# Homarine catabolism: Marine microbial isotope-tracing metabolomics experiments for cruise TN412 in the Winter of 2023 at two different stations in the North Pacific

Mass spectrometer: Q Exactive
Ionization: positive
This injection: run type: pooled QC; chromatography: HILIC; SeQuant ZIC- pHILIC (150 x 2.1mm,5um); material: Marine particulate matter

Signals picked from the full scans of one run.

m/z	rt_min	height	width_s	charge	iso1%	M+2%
232.120	24.24	3.1e5	91	-	-	-
112.087	24.24	1.4e5	33	-	-	-
99.532	24.24	1.2e5	87	-	-	-
101.985	24.24	6.1e4	132	-	-	-
88.024	24.24	5.8e4	14	-	-	-
100.051	24.24	5.5e4	42	-	-	-
169.122	24.24	3.1e4	55	-	-	-
111.056	24.25	8.3e4	179	-	-	-
112.051	24.25	5.3e4	68	-	-	-
215.164	24.25	5.0e4	63	-	-	-
142.052	24.27	1.1e5	17	-	-	-
120.033	24.28	4.8e4	61	-	-	-
260.912	24.30	1.5e5	19	-	-	-
137.082	24.30	1.1e5	30	-	-	-
244.935	24.30	8.5e4	27	-	-	-
76.076	24.30	3.6e4	26	-	-	-
154.098	24.30	3.2e4	34	-	-	-
350.899	24.31	3.9e4	18	-	-	-
99.075	24.31	3.3e4	29	-	-	-
259.148	24.33	1.2e5	124	-	-	-
123.056	24.33	5.7e4	39	-	-	-
284.927	24.34	9.0e4	16	-	-	-
111.056	24.34	9.0e4	4	-	-	-
392.855	24.34	7.3e4	7	-	-	-
326.884	24.34	6.5e4	17	-	-	-
302.869	24.34	6.1e4	17	-	-	-
416.871	24.34	4.2e4	12	-	-	-
286.925	24.34	3.6e4	12	-	-	-
100.040	24.36	5.7e4	97	-	-	-
300.905	24.36	4.2e4	18	-	-	-
105.066	24.36	3.4e4	22	-	-	-
458.827	24.36	3.3e4	17	-	-	-
167.107	24.36	3.3e4	31	-	-	-
128.082	24.38	1.0e5	32	-	-	-
125.071	24.38	7.6e4	83	-	-	-
179.093	24.38	7.1e4	16	-	-	-
109.076	24.38	6.9e4	30	-	-	-
101.035	24.38	5.1e4	48	-	-	-
474.827	24.39	4.7e4	6	-	-	-
107.071	24.39	4.6e4	110	-	-	-
101.028	24.39	4.0e4	12	-	-	-
129.091	24.39	3.5e4	54	-	-	-
127.076	24.39	3.3e4	13	-	-	-
494.822	24.41	3.7e4	6	1	46	-
399.855	24.41	3.6e4	9	-	-	-
87.056	24.42	2.5e5	27	-	-	-
140.082	24.42	2.3e5	33	-	-	-
111.092	24.42	2.2e5	28	-	-	-
128.118	24.42	2.2e5	9	-	-	-
124.087	24.42	2.1e5	40	-	-	-
130.098	24.42	1.4e5	10	-	-	-
86.084	24.42	1.0e5	32	-	-	-
116.082	24.42	9.8e4	31	-	-	-
100.087	24.42	8.2e4	20	-	-	-
151.098	24.42	5.3e4	16	-	-	-
115.051	24.42	5.0e4	36	-	-	-
144.077	24.42	4.8e4	38	-	-	-
156.077	24.42	3.8e4	37	-	-	-
379.858	24.42	3.7e4	9	-	-	-
391.866	24.42	3.7e4	8	-	-	-
117.066	24.44	1.0e5	36	-	-	-
530.815	24.44	9.2e4	10	-	-	-
88.024	24.44	7.7e4	14	-	-	-
424.851	24.44	4.7e4	9	-	-	-
130.061	24.44	4.1e4	10	-	-	-
102.067	24.44	3.7e4	47	-	-	-
214.905	24.44	3.4e4	25	-	-	-
199.169	24.45	5.5e4	88	-	-	-
505.819	24.45	4.6e4	10	-	-	-
135.077	24.45	4.2e4	17	-	-	-
217.089	24.47	1.7e5	74	-	-	-
119.069	24.47	1.6e5	79	-	-	-
122.072	24.47	1.4e5	58	-	-	-
114.066	24.47	9.6e4	18	-	-	-
485.824	24.47	4.7e4	7	-	-	-
85.040	24.47	4.6e4	32	-	-	-
91.051	24.47	4.4e4	30	-	-	-
139.112	24.47	3.6e4	17	-	-	-
137.984	24.48	1.6e5	25	-	-	-
98.991	24.48	9.3e4	18	-	-	-
140.017	24.48	6.1e4	10	-	-	-
163.033	24.48	3.5e4	17	-	-	-
95.061	24.50	7.4e4	30	-	-	-
95.019	24.50	7.1e4	60	-	-	-
123.007	24.51	1.0e5	20	-	-	-
126.066	24.51	9.4e4	28	-	-	-
138.066	24.51	9.4e4	30	-	-	-
89.072	24.51	8.7e4	28	-	-	-
115.087	24.51	7.8e4	16	-	-	-
86.080	24.51	7.7e4	18	-	-	-
92.035	24.51	5.2e4	8	-	-	-
155.093	24.51	4.2e4	23	-	-	-
125.096	24.51	3.6e4	19	-	-	-
77.039	24.53	1.7e5	64	-	-	-
80.980	24.53	1.2e5	12	-	-	-
124.004	24.53	1.1e5	19	-	-	-
84.045	24.53	5.7e4	31	-	-	-
124.051	24.53	4.2e4	57	-	-	-
159.030	24.55	1.8e5	65	-	-	-
216.095	24.55	1.4e5	98	-	-	-
166.975	24.55	5.9e4	12	-	-	-
129.066	24.55	5.8e4	30	-	-	-
140.971	24.55	5.1e4	14	-	-	-
227.115	24.55	3.3e4	5	-	-	-
84.056	24.56	2.5e5	111	-	-	-
136.950	24.58	2.9e5	18	-	-	-
86.061	24.58	1.9e5	94	-	-	-
142.004	24.58	8.2e4	36	-	-	-
83.061	24.59	2.9e5	82	-	-	-
88.076	24.59	2.9e5	32	-	-	-
113.071	24.59	2.7e5	85	-	-	-
97.077	24.59	2.0e5	49	-	-	-
73.077	24.59	1.5e5	26	-	-	-
203.956	24.59	1.2e5	13	-	-	-
277.098	24.59	9.4e4	6	-	-	-
228.934	24.61	2.2e5	10	-	-	-
233.112	24.61	1.7e5	72	-	-	-
160.023	24.61	1.1e5	64	-	-	-
103.051	24.61	7.4e4	29	-	-	-
72.045	24.61	5.6e4	52	-	-	-
334.865	24.62	2.1e5	20	-	-	-
242.914	24.62	1.8e5	11	-	-	-
219.047	24.62	1.3e5	56	-	-	-
352.876	24.62	1.1e5	7	-	-	-
144.927	24.62	9.4e4	11	-	-	-
188.942	24.64	2.5e5	15	-	-	-
210.058	24.64	1.7e5	65	-	-	-
129.334	24.64	1.5e5	9	-	-	-
70.066	24.64	1.0e5	56	-	-	-
382.867	24.64	9.0e4	9	-	-	-
294.906	24.65	1.6e5	14	-	-	-
102.092	24.65	1.5e5	617	-	-	-
93.022	24.67	2.2e5	91	-	-	-
227.937	24.67	1.7e5	15	-	-	-
129.062	24.67	9.6e4	7	-	-	-
398.872	24.68	3.1e5	17	-	-	-
414.850	24.68	2.7e5	17	-	-	-
440.830	24.68	1.8e5	19	-	-	-
359.881	24.68	1.2e5	11	-	-	-
111.056	24.70	1.0e5	20	-	-	-
570.808	24.71	1.8e5	11	-	-	-
90.092	24.73	1.8e5	79	-	-	-
293.909	24.74	2.1e5	19	-	-	-
359.922	24.74	1.2e5	8	-	-	-
227.116	24.74	1.2e5	12	-	-	-
128.878	24.76	2.2e5	5	-	-	-
212.033	24.76	1.9e5	20	-	-	-
126.103	24.78	2.4e5	9	-	-	-
99.056	24.78	2.0e5	91	-	-	-
332.901	24.78	1.6e5	15	-	-	-
128.845	24.79	1.4e5	12	-	-	-
518.367	24.81	2.5e5	19	-	-	-
487.367	24.81	1.9e5	9	-	-	-
637.796	24.81	1.8e5	6	-	-	-
476.876	24.81	9.4e4	9	-	-	-
538.376	24.82	1.8e5	10	-	-	-
252.916	24.82	1.8e5	20	-	-	-
582.840	24.82	1.6e5	8	-	-	-
128.876	24.82	1.5e5	10	-	-	-
622.859	24.84	3.1e5	16	-	-	-
433.883	24.84	3.1e5	14	-	-	-
119.069	24.85	1.4e5	8	-	-	-
546.794	24.87	2.3e5	21	-	-	-
76.040	24.88	1.9e5	5	-	-	-
233.112	24.88	1.2e5	9	-	-	-
382.905	24.90	2.2e5	14	-	-	-
228.069	24.90	1.5e5	8	-	-	-
708.313	24.91	2.4e5	6	-	-	-
518.868	24.91	2.2e5	7	-	-	-
780.837	24.91	1.6e5	6	-	-	-
122.071	24.91	1.6e5	14	-	-	-
227.115	24.91	1.4e5	5	-	-	-
425.366	24.93	2.1e5	13	-	-	-
124.087	24.93	1.6e5	8	-	-	-
531.833	24.93	1.5e5	8	-	-	-
73.077	24.93	1.2e5	8	-	-	-
